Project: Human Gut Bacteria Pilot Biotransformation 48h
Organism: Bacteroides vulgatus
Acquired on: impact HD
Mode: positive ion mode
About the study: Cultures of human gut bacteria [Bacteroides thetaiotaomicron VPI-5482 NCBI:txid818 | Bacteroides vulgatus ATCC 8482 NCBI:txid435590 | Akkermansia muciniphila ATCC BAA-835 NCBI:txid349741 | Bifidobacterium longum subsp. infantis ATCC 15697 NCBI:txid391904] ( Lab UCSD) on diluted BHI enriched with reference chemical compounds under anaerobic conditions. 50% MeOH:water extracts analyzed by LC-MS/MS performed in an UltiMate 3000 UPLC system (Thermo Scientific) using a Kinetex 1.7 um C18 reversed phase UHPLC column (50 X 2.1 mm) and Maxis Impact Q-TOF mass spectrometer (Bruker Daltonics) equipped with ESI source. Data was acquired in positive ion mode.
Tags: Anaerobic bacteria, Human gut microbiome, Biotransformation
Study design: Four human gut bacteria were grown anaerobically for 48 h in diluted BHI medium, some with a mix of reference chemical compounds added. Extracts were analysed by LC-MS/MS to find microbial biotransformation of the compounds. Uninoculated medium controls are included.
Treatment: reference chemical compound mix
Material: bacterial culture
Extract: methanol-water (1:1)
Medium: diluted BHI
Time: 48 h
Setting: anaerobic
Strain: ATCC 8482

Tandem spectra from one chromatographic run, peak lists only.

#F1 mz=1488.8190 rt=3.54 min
strong (>30%): 1488.823
medium (5-30%): 186.077 204.087 245.115 344.182 366.144 472.246 583.330 653.357 926.499
weak (<5%): 455.265 654.370 827.422 959.527

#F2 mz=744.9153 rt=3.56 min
strong (>30%): 169.134 229.156 338.135 409.210 437.204
medium (5-30%): 70.066 170.136 197.130 230.158 245.114 339.138 410.209 438.207 442.265 550.288 607.313 625.378 686.400

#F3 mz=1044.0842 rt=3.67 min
strong (>30%): 245.114 583.323 827.433
medium (5-30%): 101.072 246.114 341.185 342.181 344.191 373.175 455.263 472.296 584.329 682.397 828.433 829.441 865.482 928.494 1032.587

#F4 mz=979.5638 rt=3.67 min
strong (>30%): 455.266 583.326 584.328 698.388 699.391
medium (5-30%): 226.116 227.102 242.150 244.128 342.182 344.186 360.197 472.289 473.290 486.269 555.328 700.394 866.475

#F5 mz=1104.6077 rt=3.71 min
strong (>30%): 344.182 926.505
medium (5-30%): 200.139 227.102 245.111 345.187 472.239 583.325 584.320 865.476 927.503 928.502 948.484 949.476 990.543 991.060 991.542 1032.619

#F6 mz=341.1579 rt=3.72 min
strong (>30%): 147.046 341.158
medium (5-30%): 105.034 107.049 110.070 119.049 145.030 149.059 177.055 178.123 200.012 223.074 241.105 255.103

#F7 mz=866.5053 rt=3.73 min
strong (>30%): 473.276 474.280
medium (5-30%): 342.181 376.224
weak (<5%): 200.140 228.135 245.125 308.196 344.182 360.190 377.228 455.268 475.285 572.339 583.328 638.358 653.365 834.473

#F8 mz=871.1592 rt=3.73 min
strong (>30%): 344.185 473.276 474.279 475.283
medium (5-30%): 200.139 227.107 245.128 342.182 376.223 377.224 453.247 455.262 537.304 574.344 583.327 584.330 638.354 653.361

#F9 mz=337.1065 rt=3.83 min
strong (>30%): 101.951 197.975 215.986
medium (5-30%): 110.070 119.963 121.061 137.100 137.971 155.982 179.967 209.074 216.985 233.118 261.111 321.125

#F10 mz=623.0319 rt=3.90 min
strong (>30%): 477.988 540.006 558.015 623.032
medium (5-30%): 289.944 331.954 351.961 393.972 413.976 415.973 455.987 457.985 475.993 541.009
weak (<5%): 287.947 353.954 373.964

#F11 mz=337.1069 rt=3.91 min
strong (>30%): 101.951 179.963 197.975 215.987
medium (5-30%): 119.961 137.973 182.953 200.959 257.070 257.981 276.138 337.112

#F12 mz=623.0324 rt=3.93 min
strong (>30%): 477.989 540.006 558.017 623.033
medium (5-30%): 289.944 331.953 351.962 353.955 393.973 413.976 415.974 455.987 457.984 475.995 541.009
weak (<5%): 287.948 395.968 478.990

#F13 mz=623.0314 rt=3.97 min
strong (>30%): 477.990 540.007 558.018 623.032
medium (5-30%): 289.944 331.954 351.961 393.970 413.976 415.972 455.989 457.984 475.994 541.012
weak (<5%): 353.956

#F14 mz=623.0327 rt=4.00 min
strong (>30%): 477.990 540.006 558.016 623.032
medium (5-30%): 331.953 351.960 393.971 413.978 415.972 455.988 457.984 475.995 541.008
weak (<5%): 289.944 353.955 395.965

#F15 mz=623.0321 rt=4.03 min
strong (>30%): 477.989 540.006 558.016 623.032
medium (5-30%): 331.954 351.962 393.972 413.979 415.973 455.987 457.983 475.995 541.008
weak (<5%): 289.944 290.928 373.963 478.984 559.020

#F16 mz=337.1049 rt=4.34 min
strong (>30%): 145.029 147.044 177.056 197.976 215.986
medium (5-30%): 101.951 117.034 119.050 119.960 131.053 136.053 151.074 161.063 179.964 195.080 219.065 223.078 255.104

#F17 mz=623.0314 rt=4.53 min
strong (>30%): 477.990 540.006 558.016 623.032
medium (5-30%): 289.943 331.956 351.960 393.971 413.976 415.973 455.988 457.982 475.993 541.007
weak (<5%): 353.956 559.017

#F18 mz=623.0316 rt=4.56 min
strong (>30%): 477.990 540.006 623.032
medium (5-30%): 289.944 331.955 351.960 393.971 413.977 415.974 455.988 457.984 475.994 541.011 558.018
weak (<5%): 329.957 353.958 395.966 478.987

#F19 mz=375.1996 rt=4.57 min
strong (>30%): 343.172 358.197 375.202
medium (5-30%): 155.015 211.081 302.133 319.138 344.176 359.203 360.193
weak (<5%): 133.102 146.071 179.056 195.094 361.202

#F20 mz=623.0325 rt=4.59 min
strong (>30%): 477.989 540.007 558.016 623.033
medium (5-30%): 331.956 393.972 413.977 415.974 455.987 457.983 475.994 541.009
weak (<5%): 289.944 351.959 353.956 478.989

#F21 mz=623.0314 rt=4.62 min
strong (>30%): 477.989 540.006 558.017 623.032
medium (5-30%): 289.943 331.955 351.960 393.970 413.977 415.972 455.987 457.982 475.993 541.009
weak (<5%): 395.965 478.990 559.018

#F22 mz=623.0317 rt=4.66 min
strong (>30%): 477.991 540.006 558.017 623.032
medium (5-30%): 331.955 351.959 353.958 393.970 413.977 415.973 455.987 475.993 541.008
weak (<5%): 289.944 457.987 478.988

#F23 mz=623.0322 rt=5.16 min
strong (>30%): 477.989 540.007 558.019 623.032
medium (5-30%): 289.943 331.954 351.961 393.972 413.979 415.974 455.988 457.986 475.993 541.013
weak (<5%): 395.964

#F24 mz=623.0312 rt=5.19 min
strong (>30%): 477.990 540.006 558.017 623.032
medium (5-30%): 287.947 289.944 331.955 351.958 393.971 413.976 415.973 455.988 457.987 475.995 541.008
weak (<5%): 373.965 478.989 559.018

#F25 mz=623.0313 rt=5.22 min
strong (>30%): 477.989 540.006 558.018 623.033
medium (5-30%): 289.943 331.955 351.962 353.955 393.972 413.977 415.972 455.988 457.984 475.995 541.010 559.022
weak (<5%): 291.939 478.985

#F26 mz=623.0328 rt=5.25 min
strong (>30%): 477.989 540.007 558.017 623.032
medium (5-30%): 289.945 331.956 351.961 393.970 395.968 413.975 415.972 455.989 457.979 475.994 541.011
weak (<5%): 333.950 353.957 478.996

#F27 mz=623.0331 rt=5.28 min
strong (>30%): 477.990 540.007 558.018 623.032
medium (5-30%): 287.948 289.944 331.955 351.963 353.958 393.971 413.976 415.972 455.989 457.983 475.994 541.010
weak (<5%): 291.939 559.019

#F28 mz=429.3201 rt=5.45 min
strong (>30%): 429.319
medium (5-30%): 324.329 325.330
weak (<5%): 107.966

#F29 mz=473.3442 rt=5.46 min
strong (>30%): 473.347
medium (5-30%): 251.046 307.111 363.178
weak (<5%): 173.080 176.066 308.115 364.180

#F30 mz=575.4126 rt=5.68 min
strong (>30%): 575.415
medium (5-30%): 363.178 519.257 520.269
weak (<5%): 107.972 176.066 497.281 498.275 572.036

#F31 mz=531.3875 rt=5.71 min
strong (>30%): 531.386
medium (5-30%): 107.969 251.052 307.108 363.171
weak (<5%): 419.236

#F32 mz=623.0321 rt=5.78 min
strong (>30%): 477.990 540.006 558.015 623.032
medium (5-30%): 331.956 351.960 393.970 413.977 415.974 455.987 457.984 475.992 541.009
weak (<5%): 287.947 289.943 353.957 478.991

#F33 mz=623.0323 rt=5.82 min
strong (>30%): 477.990 540.006 558.017 623.032
medium (5-30%): 269.936 289.944 291.939 331.955 351.962 393.972 413.977 415.972 455.986 475.993 541.011
weak (<5%): 333.951 457.983 478.990

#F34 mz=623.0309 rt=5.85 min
strong (>30%): 477.990 540.006 558.016 623.032
medium (5-30%): 331.955 351.958 353.957 393.970 413.978 415.974 455.987 457.984 475.996 541.007
weak (<5%): 287.951 289.942 559.019

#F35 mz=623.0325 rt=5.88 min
strong (>30%): 477.990 540.006 558.018 623.031
medium (5-30%): 289.945 331.956 351.958 353.954 393.970 413.978 415.971 455.988 457.980 475.995 541.009
weak (<5%): 125.992 287.947 559.017

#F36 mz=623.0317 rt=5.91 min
strong (>30%): 477.990 540.006 623.032
medium (5-30%): 331.954 351.960 393.971 413.976 415.973 455.986 475.995 541.008 558.016
weak (<5%): 287.948 289.943 291.940 353.956 457.986

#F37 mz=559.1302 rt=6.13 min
strong (>30%): 559.129
medium (5-30%): 107.967 224.063 255.118 285.013 357.066 519.259
weak (<5%): 373.098

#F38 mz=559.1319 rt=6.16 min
strong (>30%): 559.131
medium (5-30%): 223.061 301.062 301.216 519.271
weak (<5%): 104.998 218.071 224.068 225.066 226.046 227.041 285.011 287.000 300.063 327.148 357.071 373.100 520.264

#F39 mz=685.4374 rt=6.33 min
strong (>30%): 685.437
medium (5-30%): 107.967 162.906 176.066 192.950 196.995 269.868 622.030 683.455

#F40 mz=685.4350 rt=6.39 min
strong (>30%): 685.439
medium (5-30%): 269.868 519.259 622.030 683.435
weak (<5%): 118.089

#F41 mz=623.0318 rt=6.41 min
strong (>30%): 477.990 540.006 558.018 623.032
medium (5-30%): 289.946 331.955 351.962 393.971 413.975 415.974 455.987 457.982 475.994 541.008
weak (<5%): 309.954 353.960

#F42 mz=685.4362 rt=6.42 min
strong (>30%): 685.436
medium (5-30%): 107.968
weak (<5%): 137.058 164.009 196.992 401.201 546.463 682.430 683.333

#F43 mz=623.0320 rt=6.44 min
strong (>30%): 477.989 540.006 558.016 623.032
medium (5-30%): 331.955 351.961 393.970 413.976 415.974 455.988 475.994 541.007
weak (<5%): 457.982 559.020

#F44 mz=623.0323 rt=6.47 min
strong (>30%): 477.991 540.005 623.031
medium (5-30%): 331.955 351.965 393.970 413.976 415.971 455.988 475.993 541.009 558.016
weak (<5%): 125.993 289.945 353.956 457.983 559.020

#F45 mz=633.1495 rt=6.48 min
strong (>30%): 633.150
medium (5-30%): 107.967 224.068 225.040 300.061 301.056 357.067
weak (<5%): 123.049 124.086 192.944 196.991 286.013 299.066 355.077 356.076 358.060 519.261 630.518

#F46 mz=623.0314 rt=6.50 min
strong (>30%): 477.989 540.005 558.016 623.032
medium (5-30%): 331.954 351.961 393.971 395.964 413.977 415.973 455.989 475.993 541.006
weak (<5%): 289.945 333.951 353.957 457.985 559.021

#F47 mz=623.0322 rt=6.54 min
strong (>30%): 477.989 540.006 558.016 623.031
medium (5-30%): 289.942 331.956 351.961 393.970 413.979 415.973 455.986 475.993 541.009
weak (<5%): 353.957 457.987 478.986

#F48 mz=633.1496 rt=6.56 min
strong (>30%): 633.148
medium (5-30%): 107.967 223.074 299.057 301.057 355.069 357.068
weak (<5%): 285.034 356.073 365.126 631.475

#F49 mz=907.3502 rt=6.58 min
strong (>30%): 907.351
weak (<5%): 124.089 247.167 411.196 769.289

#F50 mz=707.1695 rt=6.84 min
strong (>30%): 707.169
medium (5-30%): 223.065 284.815 299.069 300.064 355.069 356.072 357.072 358.071 361.024
weak (<5%): 167.057 224.069 225.065 287.010 301.063 359.032 360.024 373.098

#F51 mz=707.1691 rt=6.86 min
strong (>30%): 707.168
medium (5-30%): 223.065 225.059 355.071 356.071 357.071 361.026
weak (<5%): 91.060 107.966 224.063 287.014 299.061 301.068 358.072 359.025 362.023 373.102 431.089

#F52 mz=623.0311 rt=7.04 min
strong (>30%): 477.989 540.007 623.031
medium (5-30%): 289.945 331.957 351.960 393.970 413.976 415.974 455.989 457.985 475.995 541.012 558.018
weak (<5%): 353.956

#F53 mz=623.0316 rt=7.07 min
strong (>30%): 540.006 623.032
medium (5-30%): 331.953 393.971 413.979 415.973 455.987 475.993 477.988 541.008 558.017
weak (<5%): 269.936 289.943 351.962

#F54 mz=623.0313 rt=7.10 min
strong (>30%): 540.006 558.017 623.032
medium (5-30%): 289.942 331.956 351.960 393.970 413.976 415.971 455.990 475.993 477.990 541.009
weak (<5%): 311.945 353.956 395.969 457.982

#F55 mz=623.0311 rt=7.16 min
strong (>30%): 477.990 540.008 558.017 623.031
medium (5-30%): 291.939 331.954 351.960 393.970 413.979 415.971 455.984 457.979 475.997 541.011
weak (<5%): 353.957

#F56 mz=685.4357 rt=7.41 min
strong (>30%): 685.436
weak (<5%): 123.043

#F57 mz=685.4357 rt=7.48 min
strong (>30%): 685.436
weak (<5%): 685.338

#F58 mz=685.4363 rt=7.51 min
strong (>30%): 685.436
weak (<5%): 107.968

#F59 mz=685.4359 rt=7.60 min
strong (>30%): 685.435
weak (<5%): 107.966 647.361

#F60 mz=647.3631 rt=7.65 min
strong (>30%): 647.364
medium (5-30%): 107.968 184.889 608.418
weak (<5%): 123.040 140.972 176.071 197.077 209.942 335.210 585.517 587.550 645.465

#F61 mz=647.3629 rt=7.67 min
strong (>30%): 647.363
weak (<5%): 107.968 176.065 179.067 184.889 196.996 271.110 563.405 578.512 592.526 608.410 645.314

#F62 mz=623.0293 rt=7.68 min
strong (>30%): 540.007 558.014 623.031
medium (5-30%): 196.992 269.940 291.941 331.955 351.961 353.952 393.971 413.976 415.975 455.987 475.991 477.992 541.006 559.023 621.415

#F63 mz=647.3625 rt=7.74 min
strong (>30%): 647.364
medium (5-30%): 184.889 608.423
weak (<5%): 107.965 123.041 162.053 176.069 196.989 409.211 587.542 592.530

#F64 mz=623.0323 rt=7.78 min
strong (>30%): 540.004 623.033
medium (5-30%): 107.967 176.064 196.999 307.154 331.957 393.971 395.967 413.981 415.972 455.986 475.994 477.991 541.014 558.014 621.372 621.447

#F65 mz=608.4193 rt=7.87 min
strong (>30%): 608.420
medium (5-30%): 107.966 162.054 175.035 184.890 197.078 605.433
weak (<5%): 123.042 203.028 605.388

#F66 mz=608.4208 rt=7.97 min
strong (>30%): 608.420
medium (5-30%): 107.968 123.042 162.048 163.072 176.066 196.996 259.128 282.287 297.130 399.206 520.264 565.910 585.542 605.366 605.419 606.432 606.546

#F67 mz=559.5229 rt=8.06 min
strong (>30%): 559.517
medium (5-30%): 123.042 176.067 329.154 519.263 557.486
weak (<5%): 197.999 205.049 295.154

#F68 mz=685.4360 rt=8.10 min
strong (>30%): 685.435

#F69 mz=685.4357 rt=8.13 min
strong (>30%): 685.436

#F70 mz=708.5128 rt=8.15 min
strong (>30%): 495.269 551.324 552.333 607.394 608.397 663.449 664.455
medium (5-30%): 176.068 196.997 439.206 496.273 609.401 705.427 705.484
weak (<5%): 281.969 401.159

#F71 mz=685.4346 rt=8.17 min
strong (>30%): 685.434

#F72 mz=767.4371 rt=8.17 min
strong (>30%): 102.129 685.437 686.439
medium (5-30%): 687.443
weak (<5%): 103.130

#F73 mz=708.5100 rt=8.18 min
strong (>30%): 495.265 551.327 607.391 663.449
medium (5-30%): 196.990 439.204 496.267 552.333 608.398 609.417 664.462
weak (<5%): 176.066 417.219 497.269 553.330 610.400 665.455 687.478

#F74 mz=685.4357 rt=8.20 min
strong (>30%): 685.436
